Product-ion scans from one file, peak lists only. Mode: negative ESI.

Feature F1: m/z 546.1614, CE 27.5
M/Z	rel. int.
146.0237	1.000
195.0654	0.406
118.0287	0.257
354.0694	0.124
59.0125	0.097
191.0552	0.059
353.0659	0.051
135.0441	0.040
188.0343	0.035
267.0616	0.035
144.0444	0.034
147.0271	0.032

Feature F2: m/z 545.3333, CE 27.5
M/Z	rel. int.
59.0125	1.000
71.0125	0.242
113.0233	0.178
101.0232	0.149
73.0282	0.128
89.0232	0.097
161.0447	0.063
85.0282	0.057
83.0126	0.039
485.3116	0.037
119.0339	0.031

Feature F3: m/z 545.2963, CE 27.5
M/Z	rel. int.
309.2070	1.000
253.0925	0.436
59.0125	0.415
291.1963	0.277
191.0553	0.166
71.0125	0.163
101.0232	0.132
89.0230	0.104
251.1645	0.101
310.2099	0.090
97.0283	0.080
195.1382	0.074
197.1173	0.070
209.1534	0.065

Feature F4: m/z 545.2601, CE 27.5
M/Z	rel. int.
545.2598	1.000
71.0125	0.235
59.0125	0.212
96.9589	0.123
89.0231	0.117
101.0232	0.117
73.0282	0.112
85.0282	0.098
113.0232	0.086
99.0076	0.080
83.0125	0.039
235.1699	0.035
191.0548	0.032
87.0074	0.027

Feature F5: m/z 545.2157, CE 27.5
M/Z	rel. int.
217.1229	1.000
545.2155	0.793
261.1131	0.361
173.1328	0.194
111.0441	0.168
501.2253	0.100
175.0757	0.061
283.0950	0.057
218.1263	0.055
163.0759	0.044
83.0490	0.040
457.2356	0.040
199.1118	0.036

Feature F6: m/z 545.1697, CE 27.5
M/Z	rel. int.
120.9954	1.000
383.1167	0.581
96.9588	0.174
545.1708	0.132
59.0125	0.054
384.1201	0.050
217.1228	0.047
261.1127	0.037

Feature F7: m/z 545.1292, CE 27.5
M/Z	rel. int.
353.0663	1.000
146.0238	0.797
191.0553	0.498
266.0580	0.360
195.0654	0.314
118.0286	0.207
281.0818	0.176
309.0764	0.146
294.0530	0.129
265.0505	0.124
229.0136	0.115
59.0125	0.112
354.0695	0.100
120.9953	0.095

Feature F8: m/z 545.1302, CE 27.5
M/Z	rel. int.
353.0666	1.000
146.0239	0.684
191.0555	0.461
266.0584	0.384
195.0657	0.280
118.0288	0.216
281.0818	0.152
309.0768	0.141
265.0508	0.133
294.0533	0.111
229.0138	0.103
354.0698	0.095
59.0125	0.093
85.0283	0.085

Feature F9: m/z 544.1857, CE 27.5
M/Z	rel. int.
382.1327	1.000
120.0113	0.731
261.1126	0.180
217.1228	0.175
191.0553	0.132
383.1360	0.089
297.1346	0.081
544.1842	0.074
96.9587	0.049
59.0124	0.039
111.0439	0.036
173.1327	0.031

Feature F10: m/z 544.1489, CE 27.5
M/Z	rel. int.
544.1494	1.000
96.9589	0.929
59.0125	0.285
79.9561	0.226
71.0125	0.160
89.0231	0.104
101.0232	0.100
147.0805	0.063
113.0231	0.059
95.9509	0.046
85.0282	0.037
119.0338	0.037
241.0019	0.037
98.0233	0.035

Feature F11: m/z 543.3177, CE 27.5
M/Z	rel. int.
59.0125	1.000
483.2964	0.229
71.0126	0.225
113.0233	0.166
101.0232	0.129
501.3069	0.125
161.0447	0.106
85.0283	0.104
89.0232	0.075
73.0282	0.059
119.0339	0.032
484.2999	0.032

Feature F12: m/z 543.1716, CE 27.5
M/Z	rel. int.
295.1185	1.000
103.0025	0.159
337.1288	0.138
59.0125	0.094
309.1355	0.077
296.1223	0.076
251.1287	0.067
87.0075	0.061
96.9589	0.052
381.1017	0.039

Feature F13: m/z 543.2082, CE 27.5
M/Z	rel. int.
279.1236	1.000
87.0075	0.545
59.0125	0.432
321.1338	0.399
71.0125	0.122
96.9589	0.120
280.1272	0.091
235.1333	0.090
113.0233	0.087
78.9578	0.086
101.0232	0.085
293.1391	0.084
189.1282	0.066
89.0232	0.060

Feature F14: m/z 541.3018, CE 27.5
M/Z	rel. int.
59.0125	1.000

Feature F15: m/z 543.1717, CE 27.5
M/Z	rel. int.
295.1185	1.000
146.0238	0.165
96.9590	0.150
337.1297	0.146
103.0025	0.142
59.0125	0.094
309.1329	0.090
251.1279	0.068
296.1215	0.065
118.0285	0.051
87.0075	0.046
175.1112	0.038
205.1235	0.038
193.0489	0.033

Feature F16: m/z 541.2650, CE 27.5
M/Z	rel. int.
497.2758	1.000
59.0125	0.647
293.2124	0.371
71.0126	0.233
73.0283	0.224
101.0232	0.200
455.2638	0.168
275.2021	0.096
437.2535	0.096
498.2788	0.095
96.9589	0.081
89.0232	0.078
85.0280	0.066
87.0073	0.062

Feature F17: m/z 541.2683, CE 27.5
M/Z	rel. int.
541.2687	1.000
80.9639	0.686
94.9796	0.170
225.0068	0.164
164.9853	0.119
79.9560	0.102
71.0125	0.076
148.9904	0.068
78.9846	0.065
152.9851	0.060
134.9747	0.054
87.0075	0.042
299.0446	0.042
125.0234	0.032

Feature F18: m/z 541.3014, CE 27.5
M/Z	rel. int.
59.0125	1.000
113.0233	0.230
71.0125	0.223
481.2803	0.151
101.0232	0.135
89.0232	0.112
85.0282	0.094
499.2918	0.080
73.0281	0.063
161.0443	0.056
119.0338	0.046
96.9588	0.045
83.0125	0.037
482.2847	0.033

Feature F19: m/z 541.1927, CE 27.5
M/Z	rel. int.
541.1924	1.000
152.0106	0.751
108.0205	0.618
109.0284	0.539
153.0185	0.351
59.0125	0.208
139.1119	0.082
183.1016	0.079
96.9588	0.064
71.0126	0.059
73.0282	0.058
481.1722	0.056
497.2026	0.056
116.0344	0.046

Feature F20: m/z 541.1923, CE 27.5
M/Z	rel. int.
153.0184	1.000
109.0283	0.770
387.1659	0.093
59.0125	0.067
116.9274	0.059
243.1233	0.058
225.1126	0.052
108.0204	0.046
183.1018	0.046
74.0234	0.045
116.0341	0.033
73.0282	0.032

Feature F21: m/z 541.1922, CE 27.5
M/Z	rel. int.
541.1921	1.000
108.0204	0.600
152.0105	0.585
109.0284	0.401
153.0184	0.248
59.0125	0.135
183.1018	0.081
139.1116	0.061
497.2032	0.055
481.1717	0.051
85.0281	0.042
95.0126	0.038
96.9590	0.038
71.0125	0.037

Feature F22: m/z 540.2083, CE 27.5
M/Z	rel. int.
318.1345	1.000
116.0342	0.631
74.0235	0.377
360.1465	0.173
116.9274	0.122
96.9592	0.121
59.0125	0.114
117.0184	0.105
75.0075	0.095
116.0706	0.091
261.1140	0.090
319.1372	0.088
58.0285	0.076
217.1226	0.074

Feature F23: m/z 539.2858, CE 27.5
M/Z	rel. int.
59.0125	1.000

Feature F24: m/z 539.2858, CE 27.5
M/Z	rel. int.
539.2856	1.000
59.0125	0.318
317.2118	0.282
479.2647	0.180
71.0125	0.109
101.0232	0.081
135.0444	0.066
179.0341	0.059
335.2216	0.053
73.0282	0.048
113.0233	0.044
89.0232	0.039
87.0074	0.030
161.0448	0.030

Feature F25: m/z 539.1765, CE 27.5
M/Z	rel. int.
153.0183	1.000
539.1765	0.878
109.0283	0.877
152.0105	0.211
108.0204	0.151
59.0125	0.088
96.9588	0.085
315.0720	0.083
116.0341	0.062
71.0125	0.033
74.0234	0.032
154.0216	0.031

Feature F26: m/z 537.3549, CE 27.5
M/Z	rel. int.
455.3527	1.000
537.3558	0.662
456.3551	0.165

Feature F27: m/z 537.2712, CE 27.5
M/Z	rel. int.
59.0125	1.000
177.0185	0.046

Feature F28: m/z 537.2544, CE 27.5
M/Z	rel. int.
213.1489	1.000
59.0125	0.543
71.0125	0.472
89.0231	0.447
119.0490	0.366
101.0231	0.355
163.0391	0.291
113.0232	0.224
341.1082	0.209
119.0340	0.181
179.0551	0.172
85.0282	0.140
161.0446	0.136
183.1384	0.129

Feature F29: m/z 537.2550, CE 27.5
M/Z	rel. int.
213.1489	1.000
341.1086	0.529
87.0075	0.300
89.0231	0.272
59.0125	0.268
71.0125	0.252
113.0232	0.184
101.0231	0.161
323.0981	0.142
179.0553	0.128
195.1383	0.120
255.1600	0.111
161.0446	0.095
183.1382	0.095

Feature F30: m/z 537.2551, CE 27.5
M/Z	rel. int.
375.2021	1.000
59.0125	0.535
284.0323	0.424
96.9588	0.338
71.0125	0.288
89.0231	0.231
285.0397	0.215
101.0232	0.171
255.0300	0.152
113.0232	0.148
283.0245	0.147
195.1387	0.098
376.2047	0.097
85.0282	0.092

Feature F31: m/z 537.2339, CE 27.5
M/Z	rel. int.
179.0341	1.000
135.0441	0.921
180.0373	0.039
134.0363	0.032
136.0475	0.032

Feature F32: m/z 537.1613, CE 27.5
M/Z	rel. int.
137.0234	1.000
93.0333	0.401
59.0125	0.043
138.0268	0.036

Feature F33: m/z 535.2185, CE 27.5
M/Z	rel. int.
177.0185	1.000
133.0285	0.085
178.0218	0.049
105.0334	0.037

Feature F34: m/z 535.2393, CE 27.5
M/Z	rel. int.
59.0125	1.000
163.0602	0.652
247.0820	0.409
101.0233	0.329
71.0125	0.290
89.0231	0.271
167.1071	0.213
96.9589	0.212
119.0341	0.184
87.0076	0.170
73.0282	0.157
103.0389	0.147
85.0283	0.145
205.0711	0.124

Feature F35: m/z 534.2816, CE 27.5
M/Z	rel. int.
255.2329	1.000
452.2783	0.509
78.9578	0.289
196.0375	0.113
256.2363	0.094
140.0109	0.058
453.2808	0.051
152.9953	0.039
196.8952	0.035

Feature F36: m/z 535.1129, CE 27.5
M/Z	rel. int.
96.9589	1.000
535.1124	0.900
59.0125	0.198
71.0126	0.155
89.0233	0.114
101.0232	0.104
241.0016	0.083
213.0916	0.077
355.0485	0.051
85.0282	0.050
161.0962	0.049
265.0560	0.044
121.0648	0.042
147.0803	0.040

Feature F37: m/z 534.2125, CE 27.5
M/Z	rel. int.
306.0765	1.000
143.0452	0.408
128.0343	0.285
272.0887	0.200
74.0234	0.115
160.0066	0.107
99.0552	0.101
254.0780	0.099
179.0453	0.084
210.0879	0.076
288.0659	0.070
503.1663	0.070
307.0794	0.067
58.0285	0.052

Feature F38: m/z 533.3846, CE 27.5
M/Z	rel. int.
59.0125	1.000
334.0735	0.059
217.0021	0.054

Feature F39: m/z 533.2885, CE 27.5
M/Z	rel. int.
365.2695	1.000
78.9577	0.230
391.1800	0.172
533.2874	0.170
476.2785	0.122
366.2731	0.119
199.1334	0.114
279.1964	0.105
59.0125	0.079
347.2583	0.062
217.0025	0.052
152.9950	0.051
110.9841	0.048
185.0209	0.044

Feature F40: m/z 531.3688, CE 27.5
M/Z	rel. int.
59.0125	1.000

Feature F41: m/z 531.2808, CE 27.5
M/Z	rel. int.
531.2811	1.000
59.0125	0.383
71.0125	0.343
73.0281	0.253
101.0232	0.219
291.1963	0.152
309.2067	0.095
89.0231	0.086
85.0282	0.083
113.0232	0.083
83.0125	0.075
489.2682	0.062
161.0444	0.055
471.2584	0.048

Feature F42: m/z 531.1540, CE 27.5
M/Z	rel. int.
261.1129	1.000
325.1112	0.975
339.0504	0.782
217.1229	0.512
191.0554	0.446
303.1238	0.269
59.0124	0.259
367.1221	0.237
119.0339	0.207
229.0134	0.201
295.0609	0.200
63.9610	0.164
101.0231	0.160
259.1338	0.157

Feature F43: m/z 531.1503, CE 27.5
M/Z	rel. int.
191.0553	1.000
339.0869	0.234
93.0333	0.188
161.0235	0.119
133.0285	0.100
85.0282	0.085
160.0157	0.083
351.0718	0.083
173.0447	0.066
87.0075	0.058
531.1526	0.047
135.0442	0.041
96.9589	0.037
192.0588	0.036

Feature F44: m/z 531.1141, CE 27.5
M/Z	rel. int.
339.0507	1.000
191.0553	0.664
229.0136	0.325
531.1143	0.258
295.0609	0.257
267.0659	0.178
109.0283	0.140
277.0504	0.134
146.0237	0.096
159.0441	0.090
340.0537	0.090
85.0281	0.084
249.0552	0.063
145.0284	0.056

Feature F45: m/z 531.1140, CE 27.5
M/Z	rel. int.
339.0505	1.000
191.0552	0.678
229.0136	0.395
295.0608	0.209
531.1140	0.164
267.0659	0.146
109.0283	0.142
277.0502	0.116
85.0282	0.095
340.0539	0.093
159.0441	0.085
249.0549	0.064
145.0284	0.051
93.0333	0.049

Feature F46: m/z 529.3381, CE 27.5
M/Z	rel. int.
59.0125	1.000
71.0125	0.127
113.0233	0.101
89.0231	0.073
101.0232	0.072
73.0282	0.055
85.0282	0.031

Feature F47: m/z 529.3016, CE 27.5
M/Z	rel. int.
293.2121	1.000
253.0925	0.306
294.2154	0.104
195.1383	0.099
59.0125	0.097
101.0231	0.068
223.1334	0.068
71.0125	0.066
89.0231	0.059
275.2013	0.057
161.0446	0.033

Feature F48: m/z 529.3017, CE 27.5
M/Z	rel. int.
529.3016	1.000
279.2328	0.819
113.0233	0.373
85.0282	0.263
75.0075	0.200
71.0125	0.196
59.0125	0.181
99.0076	0.119
249.0609	0.098
267.0719	0.098
87.0076	0.085
72.9919	0.063
89.0232	0.062
95.0125	0.061

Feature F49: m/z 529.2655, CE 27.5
M/Z	rel. int.
143.0704	1.000

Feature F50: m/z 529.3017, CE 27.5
M/Z	rel. int.
293.2121	1.000
253.0926	0.312
447.1341	0.192
59.0125	0.111
195.1384	0.091
294.2155	0.087
101.0232	0.074
275.2014	0.072
71.0125	0.063
78.9578	0.060
89.0232	0.058
223.1333	0.049
113.0233	0.039
161.0445	0.036

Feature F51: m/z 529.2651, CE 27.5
M/Z	rel. int.
529.2653	1.000
71.0125	0.436
101.0232	0.338
59.0125	0.239
397.2228	0.236
85.0282	0.208
73.0282	0.197
161.0446	0.190
113.0233	0.171
99.0075	0.093
89.0231	0.088
83.0125	0.079
96.9589	0.043
125.0234	0.041

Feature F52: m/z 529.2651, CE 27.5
M/Z	rel. int.
59.0125	1.000
529.2654	0.597
71.0125	0.232
73.0282	0.181
101.0232	0.180
96.9588	0.134
307.1913	0.101
113.0233	0.089
89.0231	0.079
397.0921	0.079
83.0125	0.051
85.0283	0.048
487.2545	0.046
511.2543	0.036

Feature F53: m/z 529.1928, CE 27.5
M/Z	rel. int.
59.0125	1.000
326.1613	0.377
425.1810	0.258
71.0126	0.249
90.9848	0.220
113.0233	0.196
85.0283	0.149
101.0233	0.137
287.1519	0.120
96.9589	0.113
171.0805	0.111
80.9638	0.103
89.0231	0.100
69.0332	0.095

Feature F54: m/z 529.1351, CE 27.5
M/Z	rel. int.
396.0847	1.000
529.1353	0.784
59.0125	0.625
96.9589	0.518
397.0916	0.488
151.0027	0.299
368.0896	0.286
125.0233	0.209
325.0353	0.161
71.0125	0.146
379.0820	0.132
73.0282	0.096
101.0232	0.096
324.0284	0.090

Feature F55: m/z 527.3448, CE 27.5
M/Z	rel. int.
75.0074	1.000
467.3229	0.316
80.9639	0.112
59.0125	0.087
449.3131	0.053
83.0489	0.044
468.3245	0.037

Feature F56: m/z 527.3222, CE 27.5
M/Z	rel. int.
59.0125	1.000
71.0125	0.102
467.3005	0.099
485.3113	0.072
101.0232	0.058
85.0282	0.052
113.0231	0.052
161.0446	0.044

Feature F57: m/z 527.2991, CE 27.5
M/Z	rel. int.
59.0126	1.000
71.5870	0.527
413.8500	0.430
62.6258	0.410
266.6613	0.386
76.1417	0.385
162.3753	0.373
76.3157	0.372
59.3804	0.352

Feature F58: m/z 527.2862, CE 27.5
M/Z	rel. int.
291.1965	1.000
253.0926	0.157
71.0489	0.153
292.1997	0.103
59.0124	0.100
71.0125	0.056
101.0232	0.043
89.0232	0.042
97.0646	0.035
69.9442	0.033

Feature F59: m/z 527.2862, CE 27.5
M/Z	rel. int.
291.1965	1.000
253.0926	0.157
71.0489	0.153
292.1997	0.103
59.0124	0.100
71.0125	0.056
101.0232	0.043
89.0232	0.042
97.0646	0.035
69.9442	0.033

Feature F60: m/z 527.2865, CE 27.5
M/Z	rel. int.
527.2862	1.000
277.2172	0.684
113.0233	0.404
85.0282	0.312
71.0125	0.248
75.0075	0.212
59.0125	0.183
267.0720	0.110
99.0077	0.103
87.0076	0.091
249.0615	0.091
72.9919	0.068
89.0233	0.065
175.0241	0.059

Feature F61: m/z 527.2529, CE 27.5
M/Z	rel. int.
527.2532	1.000
80.9639	0.655
225.0069	0.154
94.9796	0.149
164.9855	0.120
79.9560	0.101
71.0125	0.078
148.9906	0.073
291.1969	0.062
78.9845	0.052
152.9850	0.050
134.9750	0.046
101.0232	0.034
106.9797	0.034

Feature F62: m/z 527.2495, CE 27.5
M/Z	rel. int.
59.0125	1.000

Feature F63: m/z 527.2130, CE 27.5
M/Z	rel. int.
263.1285	1.000
59.0125	0.855
73.0282	0.526
305.1397	0.233
277.1440	0.213
219.1384	0.202
71.0124	0.121
96.9587	0.119
101.0231	0.118
264.1311	0.075
233.1545	0.064
261.1489	0.061
113.0231	0.044
89.0232	0.040

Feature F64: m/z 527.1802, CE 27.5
M/Z	rel. int.
527.1802	1.000
80.9639	0.634
225.0068	0.186
94.9796	0.157
164.9854	0.131
79.9560	0.106
71.0126	0.076
148.9905	0.062
152.9855	0.061
78.9846	0.055
134.9748	0.044
59.0125	0.036
206.9959	0.033
122.9747	0.032

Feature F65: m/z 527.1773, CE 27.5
M/Z	rel. int.
279.1237	1.000
96.9589	0.794
265.0507	0.673
235.1333	0.589
309.0399	0.423
57.0334	0.403
59.0125	0.375
71.0125	0.255
267.0664	0.252
527.1763	0.227
237.0555	0.163
191.0555	0.160
101.0234	0.156
135.0441	0.145

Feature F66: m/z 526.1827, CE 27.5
M/Z	rel. int.
450.1667	1.000
283.0721	0.812
526.1828	0.596
326.0904	0.188
93.0333	0.179
137.0233	0.176
255.0767	0.157
59.0125	0.132
451.1688	0.102
257.0567	0.099
284.0765	0.072
187.0142	0.071
121.0285	0.070
199.0507	0.066

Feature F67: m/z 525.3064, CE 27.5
M/Z	rel. int.
59.0125	1.000
71.0125	0.348
101.0232	0.213
73.0282	0.208
113.0233	0.188
89.0231	0.127
83.0125	0.072
61.9870	0.062
161.0447	0.060
85.0283	0.057
119.0339	0.043

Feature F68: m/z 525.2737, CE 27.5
M/Z	rel. int.
465.2534	1.000
311.1174	0.813
299.1174	0.300
174.9916	0.256
59.0125	0.183
466.2567	0.140
435.2422	0.130
297.1017	0.120
423.2425	0.101
132.9808	0.081
447.2421	0.080
421.2271	0.068
433.2254	0.061
312.1206	0.060

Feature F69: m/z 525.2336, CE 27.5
M/Z	rel. int.
167.0341	1.000
152.0105	0.442
108.0205	0.307
123.0441	0.133
168.0374	0.038
59.0124	0.036

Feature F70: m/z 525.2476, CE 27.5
M/Z	rel. int.
327.2177	1.000
328.2210	0.088
211.1336	0.084
525.2491	0.083
229.1441	0.074
59.0125	0.059
96.9589	0.058
78.9577	0.052
171.1020	0.046

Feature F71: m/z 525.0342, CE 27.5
M/Z	rel. int.
254.9813	1.000
175.0238	0.386
71.0125	0.335
80.9639	0.306
96.9589	0.250
115.0025	0.227
113.0233	0.170
59.0124	0.112
192.9804	0.093
79.9560	0.085
85.0282	0.085
87.0075	0.074
138.9697	0.070
103.0024	0.046

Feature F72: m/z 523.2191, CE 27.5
M/Z	rel. int.
361.1658	1.000
165.0549	0.268
121.0284	0.165
122.0364	0.128
362.1692	0.111
346.1420	0.099
179.0704	0.094
147.0442	0.075
59.0125	0.072
109.0284	0.056
137.0235	0.036
315.1240	0.032

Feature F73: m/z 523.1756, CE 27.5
M/Z	rel. int.
227.0668	1.000
261.0548	0.988
523.1757	0.836
183.0767	0.476
155.0817	0.331
165.0661	0.275
74.0234	0.209
99.0551	0.201
140.0707	0.200
112.0393	0.148
101.0232	0.146
112.0756	0.142
71.0125	0.139
59.0125	0.137

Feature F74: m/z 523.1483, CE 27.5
M/Z	rel. int.
96.9588	1.000
78.9578	0.040

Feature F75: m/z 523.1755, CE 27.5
M/Z	rel. int.
261.0550	1.000
227.0668	0.940
523.1746	0.717
183.0767	0.462
155.0817	0.340
165.0661	0.290
74.0234	0.230
140.0708	0.197
59.0125	0.172
112.0393	0.170
99.0551	0.166
112.0757	0.155
127.0504	0.154
108.0442	0.140

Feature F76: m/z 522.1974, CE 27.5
M/Z	rel. int.
98.0235	1.000
96.9589	0.579
96.9681	0.090
261.1133	0.067
300.1239	0.065
78.9578	0.063
217.1227	0.056
59.0126	0.054
98.9547	0.053
99.0189	0.048
71.0126	0.035

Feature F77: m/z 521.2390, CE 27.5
M/Z	rel. int.
119.0491	1.000
163.0391	0.767
317.2117	0.268
120.0525	0.042
164.0424	0.035

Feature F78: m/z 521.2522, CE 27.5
M/Z	rel. int.
59.0125	1.000
96.9588	0.511
78.9578	0.343
463.1104	0.282
337.2342	0.244
187.1097	0.230
194.9876	0.219

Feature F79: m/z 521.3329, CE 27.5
M/Z	rel. int.
521.3329	1.000
59.0125	0.857
71.0125	0.748
101.0232	0.483
89.0231	0.457
113.0234	0.274
359.2803	0.266
85.0282	0.247
119.0339	0.211
87.0075	0.208
96.9589	0.168
229.1802	0.140
73.0281	0.131
389.1607	0.127

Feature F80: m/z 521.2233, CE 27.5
M/Z	rel. int.
59.0125	1.000
96.9589	0.388
477.2325	0.149
417.2123	0.110
375.2030	0.107
71.0126	0.079
87.0075	0.066
101.0231	0.052
191.0554	0.052
440.1477	0.047
85.0281	0.040
73.0282	0.038
345.1706	0.034

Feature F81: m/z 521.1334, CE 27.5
M/Z	rel. int.
521.1334	1.000
96.9589	0.819
59.0125	0.209
71.0125	0.145
89.0231	0.113
101.0233	0.089
79.9560	0.047
113.0233	0.046
241.0019	0.043
119.0343	0.039

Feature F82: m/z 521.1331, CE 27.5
M/Z	rel. int.
521.1335	1.000
96.9588	0.577
59.0125	0.172
147.0805	0.148
71.0125	0.126
89.0231	0.104
491.1921	0.102
503.1917	0.101
101.0231	0.098
113.0232	0.044
85.0283	0.042
241.0018	0.032
119.0338	0.031
73.0282	0.028

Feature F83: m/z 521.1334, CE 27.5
M/Z	rel. int.
521.1328	1.000
96.9588	0.812
59.0125	0.298
71.0125	0.190
89.0231	0.125
101.0232	0.121
87.0074	0.105
389.1598	0.105
113.0231	0.082
147.0806	0.070
149.0081	0.064
85.0282	0.058
79.9560	0.054
345.1693	0.053

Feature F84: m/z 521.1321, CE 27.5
M/Z	rel. int.
96.9589	1.000
98.0235	0.228
96.9681	0.211
78.9577	0.131

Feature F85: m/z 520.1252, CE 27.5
M/Z	rel. int.
520.1254	1.000
437.0397	0.047
305.0337	0.028
505.1000	0.021
59.0124	0.018
347.0442	0.016
121.0283	0.015
421.0082	0.010
78.9577	0.009
135.0442	0.009
161.0234	0.009
303.0182	0.009
100.0391	0.008
112.9871	0.008

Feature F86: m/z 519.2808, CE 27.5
M/Z	rel. int.
59.0125	1.000
417.2489	0.102
399.2384	0.096
71.0125	0.067
96.9588	0.064
101.0232	0.043
113.0233	0.031

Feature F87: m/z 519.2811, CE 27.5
M/Z	rel. int.
59.0125	1.000
399.2385	0.220
417.2495	0.108
71.0125	0.091
101.0232	0.065
113.0232	0.049
85.0282	0.038
89.0231	0.036
73.0283	0.035

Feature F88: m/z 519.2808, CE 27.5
M/Z	rel. int.
59.0125	1.000
399.2387	0.127
71.0126	0.046
113.0233	0.044

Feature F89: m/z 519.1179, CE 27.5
M/Z	rel. int.
96.9589	1.000
439.1606	0.633
265.0564	0.405
197.0965	0.328
59.0125	0.238
71.0125	0.209
89.0232	0.182
519.1174	0.143
101.0232	0.125
113.0233	0.105
173.0964	0.091
440.1644	0.080
119.0339	0.078
161.0446	0.062

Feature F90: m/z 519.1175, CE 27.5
M/Z	rel. int.
519.1172	1.000
96.9588	0.770
59.0125	0.123
121.0648	0.099
71.0125	0.070
135.0804	0.060
101.0232	0.052
163.0756	0.052
89.0231	0.043
113.0233	0.033
79.9561	0.032
241.0020	0.027

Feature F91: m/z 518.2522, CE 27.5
M/Z	rel. int.
152.9948	1.000
78.9577	0.459
431.2197	0.211
96.9683	0.071
171.0055	0.048
518.2518	0.033

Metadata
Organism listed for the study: Taraxacum mongolicum
Instrument: Q Exactive
Project: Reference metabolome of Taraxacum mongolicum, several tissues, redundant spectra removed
